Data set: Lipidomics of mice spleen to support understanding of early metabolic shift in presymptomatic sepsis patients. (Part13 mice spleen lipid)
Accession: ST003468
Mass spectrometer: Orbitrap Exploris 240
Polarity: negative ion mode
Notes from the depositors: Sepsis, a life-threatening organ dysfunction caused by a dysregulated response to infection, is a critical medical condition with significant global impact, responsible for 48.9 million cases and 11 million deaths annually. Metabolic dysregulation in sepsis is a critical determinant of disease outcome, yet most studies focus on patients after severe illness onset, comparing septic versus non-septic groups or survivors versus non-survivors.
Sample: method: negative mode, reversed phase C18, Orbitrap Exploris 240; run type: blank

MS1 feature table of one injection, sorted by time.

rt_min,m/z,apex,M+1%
5.27,755.115,4.3e5,56
5.27,829.115,3.1e5,74
5.27,827.982,2.9e5,65
5.28,838.011,7.1e5,71
5.28,842.006,4.0e5,43
5.28,829.980,4.0e5,55
5.28,848.040,2.2e5,71
5.29,774.038,2.8e5,68
5.30,907.975,2.5e5,-
5.30,906.978,2.0e5,-
5.31,835.031,6.5e5,40
5.31,866.007,5.4e5,-
5.31,832.112,5.0e5,-
5.31,815.141,4.7e5,-
5.31,804.120,4.6e5,-
5.31,802.120,4.5e5,-
5.31,901.038,3.4e5,81
5.31,928.015,2.3e5,92
5.31,818.141,1.7e5,-
5.31,227.495,1.5e5,-
5.31,819.067,1.5e5,-
5.31,905.053,1.4e5,-
5.32,203.087,8.9e5,-
5.32,891.009,6.4e5,69
5.32,833.034,5.8e5,75
5.32,831.112,5.5e5,-
5.32,653.087,5.2e5,42
5.32,203.074,3.0e5,-
5.32,930.013,2.9e5,60
5.32,201.071,2.4e5,-
5.32,903.980,2.3e5,77
5.32,828.154,2.2e5,-
5.32,946.020,1.6e5,82
5.32,800.142,1.3e5,-
5.32,248.960,1.1e5,-
5.33,876.038,7.9e5,47
5.33,803.122,3.9e5,-
5.33,729.178,2.6e5,63
5.33,745.050,2.3e5,-
5.33,938.041,1.7e5,84
5.33,799.141,1.5e5,-
5.33,869.060,1.1e5,-
5.34,816.142,4.7e5,76
5.34,867.008,3.1e5,-
5.34,903.116,2.7e5,82
5.34,834.110,2.3e5,77
5.34,805.119,2.1e5,-
5.34,446.906,1.4e5,-
5.34,489.829,1.4e5,-
5.35,903.036,2.7e5,49
5.35,810.036,2.3e5,-
5.41,924.056,1.9e5,90
5.41,934.082,1.3e5,83
5.44,842.127,8.0e5,62
5.44,1030.047,7.4e5,64
5.44,1028.049,6.6e5,94
5.44,1018.020,6.5e5,78
5.44,956.151,5.1e5,84
5.44,837.045,2.9e5,49
5.44,845.076,2.9e5,72
5.44,835.046,2.6e5,55
5.44,830.104,1.8e5,-
5.44,741.213,1.6e5,68
5.44,827.226,1.6e5,59
5.44,1428.272,1.6e5,127
5.44,882.080,1.5e5,-
5.44,857.182,1.3e5,71
5.44,1448.330,1.3e5,104
5.45,1020.018,7.6e5,71
5.45,803.105,7.4e5,82
5.45,1007.148,6.9e5,71
5.45,929.132,5.3e5,69
5.45,785.179,3.7e5,57
5.45,1438.302,3.2e5,113
5.45,846.154,2.3e5,63
5.45,806.098,2.1e5,-
5.45,1038.077,2.1e5,96
5.45,838.122,1.4e5,49
5.45,876.152,1.4e5,81
5.45,1419.376,1.3e5,102
5.45,881.161,1.1e5,76
5.46,820.073,3.0e5,56
5.46,872.053,1.7e5,72
5.47,811.038,1.2e5,-
5.49,883.055,1.5e5,-
5.50,884.051,2.2e5,-
5.56,892.084,3.5e5,-
5.56,894.084,3.2e5,67
5.56,833.035,1.9e5,78
5.56,885.054,1.8e5,-
5.56,954.123,1.5e5,-
5.56,947.018,1.3e5,-
5.57,857.132,1.1e6,75
5.57,806.135,1.0e6,67
5.57,891.009,4.5e5,83
5.57,789.144,4.2e5,65
5.57,876.039,3.5e5,76
5.57,866.008,3.0e5,74
5.57,203.087,2.7e5,-
5.57,831.113,2.2e5,81
5.57,815.139,1.9e5,-
5.57,902.113,1.9e5,79
5.57,955.120,1.8e5,-
5.57,956.050,1.5e5,33
5.57,948.018,1.4e5,45
5.57,812.126,1.1e5,64
5.58,202.079,9.4e5,11
5.58,901.038,2.9e5,61
5.58,905.977,2.1e5,69
5.58,816.139,1.7e5,74
5.58,928.012,1.6e5,80
5.58,946.018,1.3e5,-
5.58,811.127,1.2e5,-
5.58,938.043,1.2e5,70
5.63,305.936,1.1e5,-
5.64,207.837,5.4e5,-
5.68,929.133,2.1e5,91
5.69,956.154,2.6e5,96
5.69,755.133,1.3e5,60
5.70,1020.018,1.1e6,71
5.70,1018.020,8.0e5,90
5.70,1009.124,7.5e5,92
5.70,1038.078,5.0e5,86
5.70,1007.148,3.4e5,75
5.70,764.029,1.7e5,50
5.70,932.130,1.6e5,-
5.70,849.110,1.3e5,75
5.70,1066.024,1.3e5,70
5.70,1065.027,1.2e5,-
5.70,1055.995,1.1e5,74
5.70,1064.026,1.1e5,-
5.74,341.049,2.3e5,-
5.76,205.840,4.7e5,-
5.76,502.138,1.4e5,-
5.77,848.040,7.6e5,71
5.77,829.980,6.7e5,61
5.77,870.001,5.0e5,66
5.77,827.982,4.9e5,76
5.77,868.003,4.3e5,-
5.77,789.144,2.4e5,71
5.77,884.054,2.1e5,-
5.77,857.131,2.1e5,75
5.77,779.115,1.2e5,-
5.77,801.119,1.1e5,-
5.78,829.115,1.0e6,71
5.78,858.069,2.0e5,35
5.78,927.968,1.8e5,69
5.78,862.099,1.6e5,50
5.78,883.059,1.4e5,-
5.78,948.022,1.3e5,74
5.78,781.114,1.1e5,-
5.79,863.162,5.0e5,79
5.79,944.020,3.8e5,63
5.79,937.998,2.8e5,66
5.79,942.024,2.6e5,83
5.79,745.120,2.2e5,-
5.79,919.074,2.0e5,67
5.79,746.120,1.7e5,-
5.79,977.999,1.4e5,84
5.79,802.121,1.1e5,-
5.79,880.153,1.1e5,63
5.80,952.051,3.6e5,65
5.80,817.158,3.1e5,-
5.80,818.158,2.7e5,82
5.80,990.026,2.0e5,59
5.80,979.996,2.0e5,60
5.80,979.130,1.8e5,78
5.80,988.028,1.7e5,74
5.80,727.108,1.2e5,75
5.81,747.116,1.5e5,52
5.81,853.134,1.4e5,67
5.85,935.125,1.5e5,-
5.85,1052.055,1.1e5,-
5.86,1066.024,1.7e5,57
5.86,964.077,1.1e5,80
5.87,1038.077,6.8e5,96
5.87,1007.148,5.9e5,101
5.87,956.151,5.1e5,84
5.87,929.132,4.9e5,88
5.87,849.112,2.5e5,81
5.87,877.145,1.3e5,74
5.87,1065.028,1.1e5,-
5.87,983.052,1.1e5,77
5.88,1043.023,1.6e5,66
5.88,1055.994,1.5e5,60
5.88,1051.055,1.4e5,-
5.88,821.116,1.2e5,50
5.88,965.156,1.2e5,95
5.88,1026.058,1.1e5,98
5.89,1064.027,1.1e5,-
5.90,801.051,1.6e5,61
5.90,1352.248,1.5e5,63
5.90,776.049,1.5e5,65
5.91,788.073,1.2e6,59
5.91,782.040,9.6e5,42
5.91,768.016,9.1e5,56
5.91,798.101,2.6e5,74
5.91,882.055,1.7e5,-
5.91,741.154,1.4e5,69
5.91,791.022,1.3e5,73
5.94,229.920,2.0e5,-
5.94,209.834,1.8e5,-
5.94,929.966,1.1e5,-
5.97,939.161,3.4e5,74
5.97,257.819,1.8e5,-
5.98,914.008,1.6e5,-
5.99,904.980,2.7e5,-
5.99,833.109,2.7e5,-
5.99,928.016,1.3e5,67
6.00,905.978,5.0e5,72
6.00,891.009,4.1e5,79
6.00,903.980,3.0e5,-
6.00,831.112,2.4e5,-
6.00,815.141,2.1e5,-
6.00,816.140,2.0e5,-
6.00,916.007,1.8e5,-
6.00,671.099,1.7e5,56
6.00,833.034,1.3e5,72
6.00,1487.283,1.1e5,100
6.01,866.008,3.3e5,76
6.01,892.086,2.8e5,-
6.01,802.122,2.2e5,-
6.01,365.884,1.5e5,-
6.02,235.926,6.0e5,-
6.02,249.978,5.2e5,-
6.02,832.110,3.4e5,-
6.02,894.084,3.3e5,66
6.02,217.866,3.3e5,-
6.02,239.949,3.2e5,-
6.02,225.897,3.2e5,-
6.02,893.085,3.2e5,-
6.02,876.040,3.1e5,73
6.02,352.853,2.9e5,-
6.02,903.115,2.7e5,83
6.02,902.112,2.6e5,-
6.02,948.019,2.3e5,36
6.02,229.874,2.1e5,-
6.02,901.038,1.9e5,68
6.02,834.105,1.8e5,70
6.02,231.932,1.8e5,-
6.02,823.071,1.6e5,-
6.02,822.070,1.6e5,-
6.02,897.017,1.5e5,-
6.02,826.064,1.5e5,49
6.02,915.010,1.5e5,-
6.02,824.068,1.5e5,-
6.02,205.988,1.4e5,-
6.02,227.894,1.4e5,-
6.02,825.067,1.3e5,-
6.02,813.173,1.2e5,-
6.02,924.039,1.1e5,79
6.03,874.160,1.6e5,-
6.03,946.020,1.5e5,71
6.03,917.006,1.3e5,-
6.05,1079.984,1.3e5,60
6.06,261.892,2.0e5,-
6.06,303.939,1.7e5,-
6.06,219.892,1.4e5,-
6.06,221.889,1.4e5,-
6.06,956.119,1.3e5,-
6.08,1088.015,1.4e5,82
6.08,204.974,1.2e5,-
6.10,844.013,8.7e5,69
6.10,874.099,3.5e5,80
6.10,879.126,2.3e5,-
6.10,852.047,2.1e5,61
6.10,840.008,1.8e5,43
6.10,838.011,1.3e5,-
6.10,870.091,1.2e5,-
6.11,817.152,3.3e5,81
6.11,889.152,1.2e5,-
6.13,723.145,4.0e5,36
6.14,828.561,4.4e5,39
6.14,983.081,2.7e5,-
6.15,684.173,4.9e5,-
6.15,773.203,3.4e5,-
6.16,1016.085,5.5e5,-
6.16,956.128,3.2e5,-
6.16,502.859,2.7e5,-
6.16,965.108,2.3e5,-
6.17,992.050,6.3e5,-
6.17,995.048,6.2e5,-
6.17,980.078,5.4e5,-
6.17,913.192,5.0e5,-
6.17,912.195,3.3e5,-
6.17,973.099,3.1e5,-
6.17,1044.121,2.9e5,-
6.17,922.177,2.4e5,-
6.18,931.134,8.4e5,79
6.18,953.122,5.9e5,-
6.18,960.135,4.9e5,65
6.18,979.078,4.3e5,-
6.18,989.208,3.7e5,-
6.18,227.495,3.5e5,-
6.18,911.194,3.4e5,-
6.18,1020.081,2.8e5,-
6.20,803.104,8.6e5,-
6.20,203.074,6.3e5,-
6.20,954.123,5.9e5,75
6.20,201.071,4.6e5,-
6.20,921.105,3.9e5,72
6.20,310.931,3.2e5,-
6.20,1026.114,3.0e5,-
6.20,219.307,2.8e5,-
6.20,857.204,2.7e5,-
6.21,804.106,7.7e5,62
6.21,996.045,7.7e5,70
6.21,902.215,6.5e5,-
6.21,946.202,5.7e5,-
6.21,993.051,5.5e5,-
6.21,981.077,5.1e5,87
6.21,655.158,3.7e5,-
6.21,1015.165,3.0e5,-
6.21,508.876,2.6e5,-
6.22,243.053,2.9e5,-
6.23,288.936,4.8e5,-
6.23,972.097,4.3e5,-
6.23,608.246,2.5e5,-
6.24,945.202,5.5e5,-
6.24,964.109,2.8e5,95
6.24,923.105,2.8e5,-
6.24,378.918,2.6e5,-
6.25,1017.085,5.2e5,102
6.25,983.078,3.6e5,-
6.25,863.162,1.8e5,-
6.26,1036.088,2.0e5,-
6.27,963.068,5.2e5,-
6.28,994.047,8.8e5,-
6.29,780.042,2.0e5,-
6.30,297.153,1.5e5,-
6.30,778.044,1.3e5,-
6.31,771.146,5.9e5,-
6.31,614.131,4.1e5,-
6.31,639.127,4.1e5,-
6.31,773.068,3.6e5,73
6.31,769.147,3.0e5,-
6.31,868.049,2.4e5,-
6.33,830.093,1.0e6,-
6.33,823.061,9.0e5,42
6.33,203.082,5.1e5,-
6.33,640.128,3.5e5,53
6.33,742.155,3.4e5,73
6.33,768.187,2.8e5,67
6.33,878.078,2.7e5,-
6.33,227.491,2.3e5,-
6.33,1420.261,1.9e5,-
6.34,833.041,8.5e5,39
6.34,831.043,7.4e5,68
6.34,1367.351,5.7e5,126
6.34,203.074,5.3e5,-
6.34,756.175,5.2e5,69
6.34,1421.263,3.5e5,71
6.34,841.071,3.4e5,-
6.34,809.984,2.7e5,-
6.34,820.013,2.4e5,-
6.34,766.095,2.0e5,-
6.34,814.194,2.0e5,-
6.34,365.884,1.8e5,-
6.34,867.131,1.8e5,-
6.35,755.175,6.4e5,-
6.35,816.071,5.1e5,61
6.35,807.042,4.0e5,-
6.35,870.046,2.7e5,-
6.35,502.859,2.7e5,-
6.35,775.067,2.6e5,-
6.35,847.011,2.2e5,-
6.35,869.049,2.1e5,-
6.35,813.192,1.9e5,-
6.35,896.083,1.7e5,-
6.36,831.094,4.1e5,-
6.36,773.143,3.4e5,55
6.36,848.009,2.6e5,-
6.36,844.013,2.5e5,-
6.36,805.102,2.2e5,-
6.36,843.069,2.1e5,-
6.37,249.978,3.5e5,-
6.37,832.119,2.8e5,76
6.37,1018.019,2.1e5,-
6.37,850.115,1.9e5,-
6.38,727.107,1.1e6,72
6.38,895.154,7.9e5,-
6.38,806.041,5.0e5,-
6.38,846.011,3.8e5,-
6.38,772.148,2.9e5,-
6.38,897.154,2.5e5,42
6.38,845.014,2.2e5,-
6.38,753.541,2.1e5,-
6.38,929.132,1.9e5,-
6.38,1007.147,1.9e5,-
6.38,842.072,1.8e5,-
6.38,882.209,1.3e5,-
6.38,808.087,1.1e5,-
6.39,942.022,8.8e5,79
6.39,933.126,8.3e5,74
6.39,964.074,3.4e5,72
6.39,853.133,3.0e5,80
6.39,1028.049,2.7e5,97
6.39,880.153,2.5e5,83
6.39,804.103,2.2e5,-
6.39,857.129,1.7e5,-
